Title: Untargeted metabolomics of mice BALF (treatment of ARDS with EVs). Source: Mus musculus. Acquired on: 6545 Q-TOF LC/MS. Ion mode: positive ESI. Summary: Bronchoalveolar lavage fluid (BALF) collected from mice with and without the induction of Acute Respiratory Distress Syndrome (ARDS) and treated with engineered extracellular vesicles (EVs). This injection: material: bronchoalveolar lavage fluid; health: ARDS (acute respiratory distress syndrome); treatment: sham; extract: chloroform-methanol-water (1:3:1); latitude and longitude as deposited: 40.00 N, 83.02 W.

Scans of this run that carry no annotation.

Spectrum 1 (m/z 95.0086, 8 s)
strong (>30%): 95.008 76.964
medium (5-30%): 92.990 76.995 62.979 84.961
weak (<5%): 64.996 68.997 78.975

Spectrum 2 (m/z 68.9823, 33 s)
strong (>30%): 61.974

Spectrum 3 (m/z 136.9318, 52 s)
strong (>30%): 136.932 119.017
medium (5-30%): 80.992 118.947 108.988 118.963 127.955 108.927 127.932 92.963 84.958 86.962 118.917
weak (<5%): 110.064 105.048 127.988 119.073

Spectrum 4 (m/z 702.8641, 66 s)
strong (>30%): 226.952 362.928
medium (5-30%): 90.977 430.916 158.964
weak (<5%): 294.939 498.900 430.968 566.893

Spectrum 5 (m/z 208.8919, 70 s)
strong (>30%): 208.891 82.945
medium (5-30%): 80.947
weak (<5%): 72.956 161.072 82.988

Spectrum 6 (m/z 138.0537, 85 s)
strong (>30%): 138.055
medium (5-30%): 92.051 80.949 94.064 95.070
weak (<5%): 93.055 95.085 92.114 81.899 136.089

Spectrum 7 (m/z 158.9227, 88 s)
strong (>30%): 158.923 61.041
weak (<5%): 141.176 61.065

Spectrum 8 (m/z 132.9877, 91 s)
strong (>30%): 132.988
weak (<5%): 57.019 72.080

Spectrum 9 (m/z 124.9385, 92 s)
strong (>30%): 124.937
medium (5-30%): 107.028 92.975
weak (<5%): 107.045 93.028

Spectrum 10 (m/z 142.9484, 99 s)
strong (>30%): 124.939 82.946 97.075 60.987
weak (<5%): 97.983

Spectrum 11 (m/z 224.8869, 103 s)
strong (>30%): 224.887 164.930
medium (5-30%): 98.985 80.945 206.940 206.889
weak (<5%): 206.964 80.977

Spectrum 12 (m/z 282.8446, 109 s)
strong (>30%): 282.845
medium (5-30%): 246.871 251.889 246.894 250.858 164.928 244.876 215.955
weak (<5%): 264.846 236.939 264.886 220.130 120.988

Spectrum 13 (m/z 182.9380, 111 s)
strong (>30%): 136.931 182.939 164.963
medium (5-30%): 164.991 150.982 128.986

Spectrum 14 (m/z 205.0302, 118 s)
strong (>30%): 114.996 133.007 85.028
medium (5-30%): 177.033 86.032 141.020 60.079 96.996 58.064 159.015 60.958 142.948
weak (<5%): 151.020 115.048 87.009 131.041 169.005 114.970

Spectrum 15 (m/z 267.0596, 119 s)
strong (>30%): 267.059 150.978 135.005
medium (5-30%): 96.922 128.985 203.000 89.060 102.992 169.044 162.996 164.928 222.208 248.880
weak (<5%): 80.944 89.086 101.002

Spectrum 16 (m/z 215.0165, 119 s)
strong (>30%): 124.969 115.964 136.930 215.016
medium (5-30%): 55.016
weak (<5%): 125.019 140.972 120.990

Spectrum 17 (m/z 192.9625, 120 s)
strong (>30%): 135.003 192.962
medium (5-30%): 174.990 161.003 147.025 111.951 128.987 133.007 165.035 80.949
weak (<5%): 131.030 146.960

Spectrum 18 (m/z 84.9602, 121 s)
strong (>30%): 84.961 56.963
medium (5-30%): 56.050
weak (<5%): 56.078

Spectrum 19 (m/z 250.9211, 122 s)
strong (>30%): 250.922 135.002
medium (5-30%): 219.018 212.904 232.969 178.951 138.904
weak (<5%): 173.042 205.034 212.944 218.925 232.997

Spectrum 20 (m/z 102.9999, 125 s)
strong (>30%): 84.960
medium (5-30%): 103.000
weak (<5%): 75.001

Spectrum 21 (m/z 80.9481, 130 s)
strong (>30%): 80.948
weak (<5%): 63.006

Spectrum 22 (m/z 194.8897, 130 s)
strong (>30%): 194.890 135.003 176.868
medium (5-30%): 166.900 68.995 176.934 159.010 162.903
weak (<5%): 125.043 135.062 85.922 135.043 77.988

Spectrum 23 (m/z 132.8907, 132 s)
strong (>30%): 101.008 114.987 88.969 132.891
medium (5-30%): 102.940 87.026 112.975 119.016 86.952 92.000
weak (<5%): 105.019 100.929 89.027

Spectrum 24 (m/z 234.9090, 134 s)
strong (>30%): 234.908
medium (5-30%): 216.896 202.806 136.930 198.993 216.859
weak (<5%): 115.019 173.012

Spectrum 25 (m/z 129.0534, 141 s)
strong (>30%): 68.997
medium (5-30%): 97.002 56.941 87.004

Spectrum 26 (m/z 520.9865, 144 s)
strong (>30%): 230.981 404.998 423.008 186.990 255.020
medium (5-30%): 317.014 183.037 213.005 124.988 328.958 361.011 318.999 299.003 222.962 500.922 126.970 168.979 185.014 237.008 193.020 342.994 289.021 191.016 300.992 352.918 196.954 136.930 422.907

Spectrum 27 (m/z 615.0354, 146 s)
strong (>30%): 615.036
medium (5-30%): 423.009 596.900 404.995
weak (<5%): 215.015 597.030 570.862 567.359 445.986 597.822 594.902 486.057 595.954 568.839 569.216 570.882 361.000 208.978 515.209

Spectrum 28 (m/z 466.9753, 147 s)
strong (>30%): 274.947 258.948 362.960 170.943 318.974
medium (5-30%): 466.977 404.979 132.987 269.042 352.920 428.956 230.954 294.965 334.960 420.969 300.963 384.962 186.960 236.995 214.931 386.943 302.913 216.976 247.069 220.878 366.953
weak (<5%): 448.952 232.965

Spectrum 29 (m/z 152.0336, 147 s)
strong (>30%): 59.073 95.952 116.929 126.032
medium (5-30%): 121.004 81.956
weak (<5%): 75.903 95.994

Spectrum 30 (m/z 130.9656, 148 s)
strong (>30%): 84.960
medium (5-30%): 130.965 98.983
weak (<5%): 107.928

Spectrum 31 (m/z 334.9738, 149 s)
strong (>30%): 237.000 132.986
medium (5-30%): 230.955 142.948 215.016 190.993 200.990 250.956 114.064 252.961 316.978 103.015 252.901 238.851 274.951
weak (<5%): 140.915 255.118 128.930 180.902 298.943 278.947 226.940 143.002 254.949 322.913 279.007 264.902 129.048

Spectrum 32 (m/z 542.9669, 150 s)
strong (>30%): 444.990 252.960 340.979 426.982
medium (5-30%): 338.998 166.964 346.827 234.993 190.963 406.818 366.687 419.056 238.003 236.967 400.917 486.684 321.982 504.933 504.790 433.881 382.983 374.897 396.787 350.923 434.847 250.973 384.840 316.985

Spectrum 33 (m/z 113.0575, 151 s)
strong (>30%): 96.066 81.056 95.010 58.955 92.992 76.930
medium (5-30%): 82.969 95.030 96.086
weak (<5%): 81.087

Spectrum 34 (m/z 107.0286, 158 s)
strong (>30%): 107.027
medium (5-30%): 88.954 74.930 89.019
weak (<5%): 77.018 89.040 78.954 84.957 56.964 70.979 63.031 88.988

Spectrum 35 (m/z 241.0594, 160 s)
strong (>30%): 61.040 181.026
medium (5-30%): 142.951 98.096 98.985 114.950 194.878 124.933
weak (<5%): 222.913 162.159 160.918 61.082

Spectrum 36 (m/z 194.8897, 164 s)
strong (>30%): 194.891
medium (5-30%): 176.980 166.935 176.936 150.981 183.148 136.931
weak (<5%): 152.043 159.050 84.084 83.020 80.947 177.012

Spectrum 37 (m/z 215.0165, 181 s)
strong (>30%): 136.932
medium (5-30%): 70.065 165.919 84.961 164.902 56.963 164.921 140.926 183.923 215.014
weak (<5%): 198.082 196.894 182.971

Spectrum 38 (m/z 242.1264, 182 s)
strong (>30%): 197.104 84.960 242.126
medium (5-30%): 174.876 171.913 178.914 185.090 144.042 200.903 138.100 208.094 136.930 215.036 206.096 86.093 192.898 178.881 112.075 197.159
weak (<5%): 179.044 214.870 83.082

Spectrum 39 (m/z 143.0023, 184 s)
strong (>30%): 56.965 92.969
medium (5-30%): 86.975 143.000 124.940 87.093 92.901 74.929 66.932 75.002 111.051 114.996 82.944
weak (<5%): 58.971 84.043 92.995

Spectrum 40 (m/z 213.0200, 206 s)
strong (>30%): 84.960
medium (5-30%): 167.015 131.928 194.930 123.118 181.028 168.863
weak (<5%): 120.953 156.912 162.934 168.057 140.142 120.972 132.966 134.941

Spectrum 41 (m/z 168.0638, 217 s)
strong (>30%): 168.064
medium (5-30%): 135.957 136.932 150.038 89.057 151.094
weak (<5%): 149.916 135.911 136.881 131.948 106.956 141.899 140.007 133.023 152.026 164.994 58.931

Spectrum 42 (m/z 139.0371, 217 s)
strong (>30%): 80.947 74.931 68.984 58.961 92.978 91.032 91.012
medium (5-30%): 56.966 88.951 77.018
weak (<5%): 80.968

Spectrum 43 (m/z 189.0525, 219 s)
strong (>30%): 134.942 84.959 122.967 140.935 120.953 127.930 168.919 152.901 126.988 115.005 118.920
medium (5-30%): 61.039 152.980 110.973 124.991 80.948 124.928 98.975 117.078 152.948 125.001 160.077 56.964 145.019 76.927 132.904 121.117 127.011

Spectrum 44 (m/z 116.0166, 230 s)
strong (>30%): 116.017
medium (5-30%): 84.960 106.961
weak (<5%): 87.922 88.045 69.983 93.009 100.018 101.019 85.865

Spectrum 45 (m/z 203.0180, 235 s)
strong (>30%): 203.021 185.005 157.019 170.990 170.919
medium (5-30%): 158.914 186.937 170.849 185.164 80.947 138.934 184.923 158.012 170.967 184.981
weak (<5%): 171.062 136.934 173.141 154.948 171.144

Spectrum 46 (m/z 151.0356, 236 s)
strong (>30%): 151.035 118.991 132.887
medium (5-30%): 132.959 133.031 94.960 89.059 122.949 116.927
weak (<5%): 130.962 133.066 116.151 119.045 56.977 134.940 94.996 119.033

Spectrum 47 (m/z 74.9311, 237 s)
strong (>30%): 74.931
medium (5-30%): 75.002 75.044 75.098
weak (<5%): 75.077 74.976

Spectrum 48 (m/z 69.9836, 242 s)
strong (>30%): 69.985
medium (5-30%): 58.297

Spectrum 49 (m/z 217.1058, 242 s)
strong (>30%): 217.105
medium (5-30%): 185.030
weak (<5%): 154.082 197.842 198.980 170.995 198.886 208.884 184.832 182.136 184.938 192.912 154.107

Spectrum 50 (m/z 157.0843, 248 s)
strong (>30%): 157.082 120.954 74.933 139.015 80.991 95.034 92.978 124.922
medium (5-30%): 102.946 139.032 69.032 138.936
weak (<5%): 69.045 93.004

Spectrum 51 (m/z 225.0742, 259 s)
strong (>30%): 84.960 192.942 225.073 145.901 136.095 74.932 193.909
medium (5-30%): 189.038 146.958 172.936 148.907 144.018 116.928 178.960 206.920 192.902 78.924 206.890 164.978 119.007 207.072 189.209 180.141
weak (<5%): 137.023 186.884 145.938 65.036
